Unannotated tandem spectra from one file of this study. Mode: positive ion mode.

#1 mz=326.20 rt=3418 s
           M/Z  Abundance (%)
      326.2000            100
